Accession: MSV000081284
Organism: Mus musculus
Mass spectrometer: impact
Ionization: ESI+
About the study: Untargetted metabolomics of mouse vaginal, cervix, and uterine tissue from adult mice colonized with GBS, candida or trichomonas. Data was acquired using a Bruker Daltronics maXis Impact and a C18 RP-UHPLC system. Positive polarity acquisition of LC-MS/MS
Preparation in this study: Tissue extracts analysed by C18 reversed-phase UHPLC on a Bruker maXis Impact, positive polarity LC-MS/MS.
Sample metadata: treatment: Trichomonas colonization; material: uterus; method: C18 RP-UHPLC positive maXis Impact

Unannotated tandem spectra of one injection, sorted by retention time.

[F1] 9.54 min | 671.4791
(184.0742 1484)
(283.2562 1049)
(284.2634 435)
(311.2927 1450)
(312.2969 659)
(335.2151 1111)
(336.2192 556)
(668.6160 699)
(668.7712 1037)
(669.0963 636)
(669.4622 4297)
(669.6281 659)
(671.4767 10000)

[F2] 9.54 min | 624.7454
(331.9481 145)
(393.9664 201)
(413.9747 167)
(415.9668 107)
(455.9834 197)
(475.9867 238)
(477.9830 405)
(539.9999 1053)
(541.0007 143)
(558.0086 371)
(622.0213 10000)
(623.0236 1659)
(624.7455 200)

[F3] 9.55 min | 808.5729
(86.0955 685)
(146.9803 4626)
(164.9901 327)
(184.0715 10000)
(185.0744 470)
(207.9962 156)
(467.2513 151)
(599.4976 128)
(600.5045 118)
(601.5106 520)
(602.5183 249)
(603.5287 639)
(604.5319 282)
(605.5374 240)
(621.4789 296)
(622.4810 505)
(623.4926 1193)
(624.4984 454)
(625.5092 1405)
(626.5120 522)
(627.5209 459)
(628.5317 163)
(745.4649 219)
(746.4737 345)
(747.4851 1152)
(748.4921 443)
(749.4988 1239)
(750.5017 533)
(751.5123 398)
(752.5176 188)
(780.5389 129)
(782.5577 128)
(804.5377 115)
(805.5471 563)
(806.5548 1838)
(808.5710 2729)

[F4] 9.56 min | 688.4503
(133.0827 525)
(184.0709 9473)
(308.2930 1133)
(383.3624 677)
(685.4487 1714)
(686.4551 1127)
(688.4490 10000)

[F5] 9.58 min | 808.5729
(86.0956 830)
(124.9994 294)
(146.9803 5825)
(147.9833 160)
(164.9902 366)
(184.0714 10000)
(185.0744 595)
(207.9966 190)
(467.2429 184)
(599.4940 141)
(600.5049 153)
(601.5139 679)
(602.5128 336)
(603.5269 727)
(604.5301 289)
(605.5415 245)
(621.4761 242)
(622.4835 514)
(623.4942 1619)
(624.4971 607)
(625.5087 1445)
(626.5143 602)
(627.5223 442)
(628.5293 146)
(745.4662 185)
(746.4751 328)
(747.4827 1659)
(748.4872 640)
(749.4998 1548)
(750.5056 591)
(751.5117 516)
(752.5242 171)
(782.5568 139)
(805.5403 535)
(806.5571 2495)
(808.5717 3093)

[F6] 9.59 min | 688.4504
(184.0715 10000)
(250.2608 461)
(308.2898 576)
(383.3596 329)
(685.4241 654)
(685.4641 600)
(686.4700 855)
(688.4528 6953)

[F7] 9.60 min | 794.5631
(86.0951 859)
(146.9802 3579)
(162.9512 422)
(164.0068 742)
(184.0717 10000)
(185.0738 773)
(577.5112 415)
(597.4778 750)
(599.4916 473)
(606.5491 784)
(613.4723 1188)
(614.4796 527)
(615.4879 504)
(628.5305 480)
(650.5148 956)
(651.5195 678)
(653.5416 462)
(655.5518 438)
(721.4683 726)
(722.4705 408)
(723.4764 664)
(733.5057 464)
(734.5035 425)
(737.4646 1271)
(738.4713 664)
(739.4759 515)
(747.4846 513)
(748.4930 485)
(749.5048 575)
(780.5449 1453)
(781.5438 561)
(782.5543 1212)
(783.5662 573)
(790.8333 432)
(791.5319 776)
(792.5793 844)

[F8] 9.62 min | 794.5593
(86.0955 633)
(120.9649 587)
(146.9804 3445)
(164.0077 981)
(184.0710 10000)
(185.0754 937)
(575.4973 445)
(597.4760 681)
(599.4983 403)
(605.5419 464)
(606.5460 959)
(613.4725 1343)
(614.4814 522)
(615.4809 443)
(623.4897 511)
(649.5053 469)
(650.5120 1097)
(651.5256 691)
(653.5399 612)
(654.5488 418)
(655.5560 554)
(721.4660 665)
(722.4702 403)
(723.4818 411)
(733.5018 448)
(737.4616 1387)
(738.4745 515)
(747.4819 635)
(748.4932 585)
(749.5002 540)
(780.5482 1049)
(781.5444 533)
(782.5521 1362)
(783.5562 513)
(791.5240 707)
(792.5727 729)

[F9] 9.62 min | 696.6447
(184.0715 1827)
(311.2910 10000)
(312.2948 1896)
(673.4464 424)
(696.6429 2489)

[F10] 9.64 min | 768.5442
(86.0965 343)
(91.0536 182)
(95.0851 206)
(97.0639 183)
(109.0997 176)
(125.0007 218)
(133.0992 235)
(146.9801 1616)
(184.0710 10000)
(185.0758 821)
(203.1774 335)
(267.2657 197)
(310.3087 196)
(330.2753 386)
(341.3005 1848)
(342.3021 317)
(361.2668 806)
(395.3093 235)
(526.3209 205)
(551.4938 183)
(563.5353 470)
(625.5088 200)
(627.5267 5210)
(628.5288 2837)
(629.5346 586)
(695.4560 220)
(707.4922 265)
(709.5056 1071)
(710.5083 480)
(723.4845 223)
(756.5413 467)
(757.5512 195)
(766.1589 833)
(766.4953 1130)
(766.5653 660)
(766.8333 685)

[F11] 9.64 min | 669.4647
(226.9465 782)
(283.2597 2399)
(311.2597 664)
(311.2903 1952)
(312.2936 506)
(333.2003 929)
(644.4262 699)
(644.7335 605)
(669.4584 10000)

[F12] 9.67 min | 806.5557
(86.0953 1420)
(95.0842 177)
(146.9803 10000)
(147.9823 221)
(164.9903 763)
(184.0712 9521)
(185.0744 405)
(265.2474 209)
(313.2697 178)
(465.2281 311)
(467.2464 410)
(504.3409 171)
(599.4944 435)
(601.5081 1357)
(602.5132 662)
(603.5259 1445)
(604.5328 504)
(605.5441 203)
(621.4765 1672)
(622.4778 692)
(623.4924 3901)
(624.4937 1694)
(625.5062 2800)
(626.5099 1429)
(627.5222 491)
(628.5253 179)
(745.4675 1216)
(746.4722 440)
(747.4824 4092)
(748.4857 1854)
(749.4965 3245)
(750.5015 1169)
(751.5126 619)
(804.5380 1578)
(804.8530 167)
(806.5557 6440)

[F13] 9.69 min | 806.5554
(81.0695 151)
(86.0954 1152)
(109.0999 163)
(146.9801 10000)
(147.9824 247)
(164.9915 682)
(184.0711 7827)
(185.0745 403)
(263.2355 158)
(265.2477 234)
(465.2296 272)
(467.2473 274)
(599.4954 294)
(601.5117 1581)
(602.5163 634)
(603.5262 1332)
(604.5247 424)
(605.5357 236)
(621.4769 1121)
(622.4824 439)
(623.4927 3372)
(624.4961 1426)
(625.5068 2388)
(626.5135 923)
(627.5203 409)
(745.4713 756)
(746.4693 394)
(747.4843 3003)
(748.4879 1478)
(749.4966 2734)
(750.5015 997)
(751.5179 435)
(780.5435 176)
(782.5583 148)
(804.5428 1097)
(806.5550 5361)

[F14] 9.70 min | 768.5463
(85.0997 136)
(86.0956 213)
(97.1000 194)
(124.9981 196)
(133.1012 148)
(146.9794 1292)
(147.1133 168)
(164.0096 142)
(184.0710 10000)
(185.0727 613)
(203.1745 282)
(267.2702 134)
(310.3078 220)
(330.2753 333)
(341.2989 1532)
(342.3034 367)
(361.2667 356)
(563.5336 362)
(577.5158 131)
(586.5143 128)
(597.4769 171)
(600.5038 160)
(627.5262 4360)
(628.5300 2250)
(629.5341 523)
(707.4814 162)
(709.5061 979)
(710.5067 388)
(721.4726 193)
(722.4673 166)
(723.4938 171)
(756.5389 443)
(766.1597 331)
(766.5029 675)
(766.5604 718)
(766.8257 369)

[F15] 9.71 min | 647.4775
(184.0672 568)
(335.2170 1171)
(391.2024 433)
(391.2390 485)
(644.0881 6855)
(644.4209 10000)
(644.7572 4700)
(645.0944 2554)
(645.4212 1646)
(645.7578 660)
(647.4764 9141)

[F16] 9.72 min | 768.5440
(86.0960 266)
(95.0854 191)
(111.1153 162)
(119.0849 175)
(123.1147 151)
(124.9986 170)
(131.0833 185)
(133.0990 197)
(146.9808 1396)
(184.0717 10000)
(185.0753 504)
(203.1781 199)
(267.2668 171)
(330.2762 285)
(341.3018 1306)
(342.3056 343)
(361.2707 583)
(395.3109 179)
(563.5302 463)
(585.5138 183)
(597.4746 217)
(625.5163 206)
(627.5273 3896)
(628.5295 1990)
(629.5352 601)
(697.4594 150)
(709.5053 1147)
(710.5117 480)
(721.4672 166)
(723.4864 193)
(724.4808 152)
(756.5471 390)
(757.5469 196)
(766.5059 382)
(766.5629 878)
(766.8280 277)

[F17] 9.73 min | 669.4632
(226.9461 371)
(283.2628 1766)
(284.2678 461)
(311.2920 2067)
(312.2950 382)
(333.1999 1404)
(334.2087 497)
(335.2122 525)
(389.2226 410)
(644.0912 517)
(644.4254 611)
(669.4622 10000)

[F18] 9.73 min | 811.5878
(86.0958 934)
(109.0999 110)
(123.1156 111)
(124.9990 142)
(146.9799 5210)
(147.9859 143)
(164.9899 463)
(184.0712 10000)
(185.0751 629)
(186.0748 123)
(207.9940 246)
(265.2501 162)
(465.2304 104)
(467.2467 175)
(602.5156 301)
(603.5280 1423)
(604.5300 603)
(605.5422 460)
(606.5514 233)
(624.4951 319)
(625.5088 2612)
(626.5122 1279)
(627.5172 840)
(628.5353 144)
(629.5408 176)
(748.4925 244)
(749.5009 2593)
(750.5024 1171)
(751.5108 870)
(752.5205 214)
(755.4849 208)
(756.5015 119)
(807.5558 199)
(808.5711 4331)
(809.5746 2710)
(811.5874 524)

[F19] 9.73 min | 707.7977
(184.0717 10000)
(185.0747 928)
(186.0796 659)
(325.2697 1127)
(528.4675 659)
(569.4433 531)
(652.4581 999)
(705.4661 583)
(707.7960 8730)

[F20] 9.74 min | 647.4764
(313.2763 305)
(335.2185 894)
(391.2430 403)
(507.3599 223)
(644.0905 2605)
(644.2315 294)
(644.4284 4695)
(644.7625 3262)
(645.0950 1008)
(645.4208 843)
(645.4921 360)
(645.7498 313)
(647.4785 10000)

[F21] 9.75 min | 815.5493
(86.0963 466)
(117.0924 158)
(120.9661 202)
(124.9979 191)
(146.9807 1482)
(164.0050 249)
(184.0716 10000)
(185.0743 814)
(186.0753 196)
(207.9960 675)
(597.4742 174)
(605.5421 190)
(609.5140 174)
(627.5184 302)
(628.5267 199)
(629.5409 581)
(630.5424 244)
(635.4610 181)
(637.4732 174)
(675.5204 165)
(753.5342 200)
(755.4889 701)
(756.4908 366)
(757.5024 346)
(759.4488 481)
(759.5267 294)
(761.4808 253)
(780.5366 291)
(782.5487 153)
(806.5533 161)
(811.5792 217)
(812.5081 709)
(812.5869 575)
(813.5159 617)
(813.6252 193)
(815.5516 5640)

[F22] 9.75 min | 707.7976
(184.0717 8555)
(185.0763 897)
(311.2895 766)
(528.4644 1033)
(529.4592 743)
(652.4708 1050)
(653.4620 551)
(705.4489 676)
(707.7962 10000)

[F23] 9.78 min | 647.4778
(184.0703 182)
(313.2752 210)
(335.2152 848)
(336.2195 258)
(391.2400 626)
(392.2455 184)
(644.0867 1130)
(644.4233 1619)
(644.7609 1010)
(645.0890 558)
(645.4222 416)
(645.4756 375)
(647.4785 10000)

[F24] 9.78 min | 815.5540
(86.0952 332)
(124.9989 148)
(146.9801 1237)
(184.0713 10000)
(185.0753 894)
(186.0783 251)
(207.9961 517)
(341.3051 207)
(605.5486 179)
(606.5558 285)
(627.5270 408)
(628.5283 206)
(629.5449 531)
(631.4901 159)
(631.5506 188)
(633.4952 151)
(637.4678 280)
(721.4644 131)
(752.5223 140)
(755.4897 749)
(756.4858 251)
(757.5015 288)
(759.4429 164)
(759.5265 243)
(761.4553 248)
(770.8399 142)
(780.5372 220)
(781.5475 238)
(782.5561 274)
(783.5677 132)
(811.6039 263)
(812.5165 613)
(812.6024 417)
(813.5065 515)
(813.5942 472)
(815.5532 8296)

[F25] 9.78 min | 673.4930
(184.0737 573)
(335.2118 713)
(391.2484 401)
(670.4648 1135)
(671.4008 267)
(671.4677 1105)
(673.4949 10000)

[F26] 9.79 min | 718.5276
(109.1023 373)
(124.9952 363)
(184.0713 7798)
(185.0702 547)
(226.9501 341)
(239.2353 606)
(264.2740 440)
(282.2717 759)
(308.2894 629)
(313.2657 489)
(339.2783 359)
(518.4769 355)
(577.5117 10000)
(578.5148 3484)
(579.5121 875)
(647.4803 588)
(648.4810 507)
(692.7864 812)
(693.1204 391)
(693.4570 355)
(715.5022 1226)
(716.5195 1046)
(716.6053 377)
(716.7087 539)
(716.7909 3066)

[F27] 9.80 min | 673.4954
(283.2646 170)
(335.2167 1202)
(336.2153 255)
(391.2420 607)
(653.6592 209)
(670.4569 581)
(671.3382 170)
(671.4863 798)
(673.4935 10000)

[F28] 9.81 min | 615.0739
(255.2312 3555)
(283.2617 2445)
(284.2635 450)
(612.5502 1791)
(613.1398 439)
(613.4355 895)
(613.5381 494)
(615.0722 10000)

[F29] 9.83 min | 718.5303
(81.0681 418)
(83.0845 487)
(95.0841 471)
(109.1006 455)
(184.0711 8755)
(239.2330 487)
(264.2647 762)
(265.2479 1053)
(282.2807 673)
(308.2863 492)
(313.2711 471)
(339.2867 927)
(574.4778 804)
(577.5109 10000)
(578.5163 3049)
(579.5137 1170)
(647.4854 804)
(675.4355 566)
(692.7958 1255)
(693.1206 1403)
(693.4798 429)
(715.4124 466)
(715.4941 1196)
(716.5109 1122)
(716.7929 3293)

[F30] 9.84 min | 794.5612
(86.0958 766)
(146.9804 3987)
(164.0070 628)
(184.0717 10000)
(185.0752 461)
(575.4991 413)
(597.4725 633)
(599.4942 958)
(601.5086 418)
(606.5486 671)
(613.4725 1240)
(614.4788 505)
(615.4904 400)
(623.4942 710)
(625.5123 548)
(649.5023 392)
(650.5143 943)
(651.5144 559)
(653.5417 774)
(721.4683 774)
(723.4818 677)
(737.4600 1020)
(738.4666 515)
(747.4826 684)
(748.4978 479)
(749.4991 607)
(770.8386 502)
(771.1782 459)
(771.4952 566)
(780.5429 1527)
(781.5400 566)
(782.5543 1115)
(783.5609 605)
(790.5265 579)
(791.5355 705)
(792.5884 536)

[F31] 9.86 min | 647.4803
(313.2657 316)
(333.1990 850)
(335.2161 1161)
(389.2241 756)
(391.2413 394)
(547.3888 316)
(644.0970 394)
(644.4266 451)
(645.4640 10000)
(647.4765 9800)

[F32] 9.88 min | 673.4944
(184.0732 137)
(333.1991 143)
(335.1701 85)
(335.2159 867)
(336.2242 169)
(339.2889 174)
(391.1970 92)
(391.2405 455)
(392.2404 110)
(533.3785 149)
(559.3898 78)
(670.4567 237)
(671.4766 2303)
(671.5898 78)
(673.4942 10000)

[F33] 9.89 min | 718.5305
(184.0724 10000)
(255.2265 435)
(255.2436 533)
(265.2479 692)
(283.2542 836)
(284.2629 916)
(313.2773 804)
(540.4702 467)
(574.4813 1033)
(577.5106 8511)
(578.5188 2739)
(579.5185 659)
(692.7997 444)
(693.1237 364)
(715.3596 467)
(715.5010 2285)
(716.5176 958)
(716.7936 2537)

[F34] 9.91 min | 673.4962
(184.0699 250)
(333.2008 910)
(335.2131 1089)
(336.2142 267)
(339.2850 232)
(389.2238 382)
(390.2271 172)
(391.1886 163)
(391.2388 708)
(392.2444 271)
(573.4017 149)
(648.7610 264)
(649.0975 207)
(670.4619 377)
(671.3880 269)
(671.4781 8979)
(673.4933 10000)

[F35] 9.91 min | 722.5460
(184.0717 4548)
(185.0722 193)
(577.5102 346)
(578.5178 1344)
(579.5198 179)
(656.4865 177)
(719.4797 646)
(720.4765 218)
(722.5462 10000)

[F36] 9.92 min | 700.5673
(109.0996 200)
(135.1147 304)
(146.9796 420)
(184.0712 1755)
(226.9472 369)
(252.2659 1027)
(264.2666 10000)
(265.2702 2183)
(266.2726 186)
(282.2757 1611)
(283.2843 244)
(311.2906 3596)
(312.2950 2383)
(490.4960 290)
(495.4339 216)
(502.4928 553)
(503.4923 388)
(504.5023 374)
(517.4107 274)
(520.5018 1611)
(521.5077 848)
(641.4155 341)
(678.1165 341)
(678.4501 492)
(679.1009 190)
(682.5552 667)
(683.5582 365)
(697.4952 780)
(697.6427 1182)
(698.4865 441)
(698.6570 348)
(700.5746 1015)

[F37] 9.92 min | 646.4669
(313.2710 1006)
(333.1996 2679)
(334.2071 601)
(389.2276 1954)
(390.2338 720)
(632.1565 433)
(643.4178 1419)
(644.4330 525)
(646.4662 10000)

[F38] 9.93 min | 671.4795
(283.2624 464)
(311.2905 443)
(312.2954 134)
(333.2033 1036)
(334.2046 255)
(335.2154 460)
(339.2819 348)
(389.2255 782)
(390.2318 168)
(391.2364 168)
(648.7562 250)
(649.0936 258)
(653.9222 132)
(668.6084 262)
(669.4059 210)
(669.4593 393)
(671.4795 10000)

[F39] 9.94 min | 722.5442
(184.0722 10000)
(185.0726 1041)
(226.9497 371)
(311.2943 397)
(540.4647 444)
(577.5052 576)
(578.5152 2991)
(579.5334 567)
(655.4747 478)
(664.4595 341)
(697.8022 341)
(719.4621 486)
(719.5211 567)
(719.9933 900)
(722.5414 9272)

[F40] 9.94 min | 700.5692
(146.9781 648)
(184.0712 3162)
(226.9487 1201)
(252.2688 1271)
(264.2665 10000)
(265.2688 4197)
(282.2763 1231)
(283.2642 467)
(311.2909 7358)
(312.2957 4346)
(313.3009 422)
(495.4320 804)
(502.4920 889)
(517.4014 412)
(520.4995 1231)
(521.5135 648)
(641.4092 718)
(642.4172 412)
(678.1107 588)
(682.5426 895)
(683.5635 518)
(697.4948 3850)
(697.6468 2000)
(697.7941 1598)
(698.1333 613)
(698.4948 1236)
(698.5639 1643)
(698.6463 869)
